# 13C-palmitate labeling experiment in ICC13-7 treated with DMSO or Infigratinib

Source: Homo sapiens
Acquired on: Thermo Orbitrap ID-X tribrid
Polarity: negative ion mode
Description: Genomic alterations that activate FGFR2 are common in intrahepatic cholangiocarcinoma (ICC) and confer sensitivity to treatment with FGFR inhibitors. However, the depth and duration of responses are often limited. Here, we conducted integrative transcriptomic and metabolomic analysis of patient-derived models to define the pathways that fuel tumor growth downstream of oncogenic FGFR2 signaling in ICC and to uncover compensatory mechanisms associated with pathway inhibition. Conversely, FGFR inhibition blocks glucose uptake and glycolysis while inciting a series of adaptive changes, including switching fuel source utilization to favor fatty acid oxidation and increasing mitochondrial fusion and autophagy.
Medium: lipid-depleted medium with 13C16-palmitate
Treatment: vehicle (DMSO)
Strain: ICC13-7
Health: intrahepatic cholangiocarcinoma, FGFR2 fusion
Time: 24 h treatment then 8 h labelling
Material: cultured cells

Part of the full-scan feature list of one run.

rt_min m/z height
3.75 176.043 9.2e4
3.77 134.895 5.0e5
3.77 193.054 9.1e4
3.77 147.066 7.6e4
3.79 115.076 4.8e5
3.79 180.058 3.3e5
3.79 117.929 3.3e5
3.79 161.914 8.4e4
3.80 116.928 1.4e6
3.80 178.051 8.5e5
3.80 182.013 7.2e5
3.80 129.019 9.8e4
3.83 176.043 1.0e5
3.84 182.013 1.1e6
3.84 180.058 4.4e5
3.84 133.051 1.0e5
3.84 147.066 7.8e4
3.87 101.061 1.4e5
3.88 116.928 1.1e6
3.88 175.043 9.6e5
3.88 115.004 4.1e5
3.88 110.976 1.6e5
3.90 115.076 3.9e5
3.90 103.040 1.7e5
3.90 135.945 7.7e4
3.92 178.051 8.1e5
3.92 110.976 4.3e5
3.92 119.071 3.0e5
3.92 194.906 2.0e5
3.94 126.905 8.8e4
3.95 134.895 4.7e5
3.95 115.040 3.7e5
3.95 147.066 1.1e5
3.95 143.108 1.0e5
3.98 76.970 1.5e6
3.98 178.051 6.5e5
3.98 96.977 9.2e4
3.99 121.029 1.0e6
3.99 116.929 9.0e5
3.99 175.043 8.0e5
